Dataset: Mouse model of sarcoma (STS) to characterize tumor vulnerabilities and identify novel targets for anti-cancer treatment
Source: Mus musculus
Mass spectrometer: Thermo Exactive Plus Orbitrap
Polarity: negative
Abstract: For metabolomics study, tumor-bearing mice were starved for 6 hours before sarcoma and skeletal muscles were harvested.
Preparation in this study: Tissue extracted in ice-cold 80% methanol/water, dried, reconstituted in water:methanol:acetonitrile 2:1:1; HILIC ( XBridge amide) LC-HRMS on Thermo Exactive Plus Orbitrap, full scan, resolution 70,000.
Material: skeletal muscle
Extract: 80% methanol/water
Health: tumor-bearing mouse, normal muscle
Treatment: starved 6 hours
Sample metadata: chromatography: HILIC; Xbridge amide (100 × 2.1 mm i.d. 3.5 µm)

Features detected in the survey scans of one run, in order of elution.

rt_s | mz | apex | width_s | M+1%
143 | 198.024 | 3.9e4 | 14 | -
143 | 421.142 | 3.1e4 | 10 | -
143 | 173.005 | 1.6e4 | 15 | -
143 | 453.157 | 1.3e4 | 17 | -
143 | 135.971 | 1.2e4 | 9 | -
144 | 116.035 | 1.3e4 | 11 | -
145 | 78.919 | 3.2e5 | 6 | -
145 | 79.957 | 7.8e4 | 7 | -
145 | 115.921 | 4.6e4 | 12 | -
145 | 110.976 | 3.3e4 | 7 | -
145 | 124.971 | 3.2e4 | 16 | -
145 | 223.997 | 2.9e4 | 14 | -
146 | 114.936 | 2.8e5 | 19 | -
146 | 89.034 | 1.9e5 | 12 | -
146 | 325.185 | 1.7e5 | 13 | 16
146 | 146.983 | 1.5e5 | 17 | -
146 | 117.929 | 8.4e4 | 18 | -
146 | 152.996 | 7.5e4 | 17 | -
146 | 161.009 | 6.2e4 | 11 | -
146 | 172.991 | 6.2e4 | 11 | -
146 | 212.002 | 3.6e4 | 12 | -
146 | 199.038 | 3.4e4 | 14 | -
146 | 118.927 | 3.3e4 | 6 | -
146 | 82.954 | 2.8e4 | 14 | -
146 | 102.028 | 2.7e4 | 11 | -
146 | 245.013 | 1.3e4 | 11 | -
146 | 271.076 | 1.1e4 | 10 | -
147 | 95.952 | 2.3e5 | 18 | -
147 | 311.169 | 1.4e5 | 14 | 23
147 | 155.002 | 1.1e5 | 17 | -
147 | 116.934 | 1.1e5 | 20 | -
147 | 95.976 | 7.4e4 | 18 | -
147 | 297.153 | 6.5e4 | 13 | -
147 | 339.200 | 6.3e4 | 14 | -
147 | 212.023 | 5.9e4 | 18 | -
147 | 140.986 | 5.6e4 | 18 | -
147 | 148.980 | 5.2e4 | 16 | -
147 | 223.039 | 5.0e4 | 14 | -
147 | 390.315 | 5.0e4 | 8 | -
147 | 167.013 | 4.9e4 | 16 | -
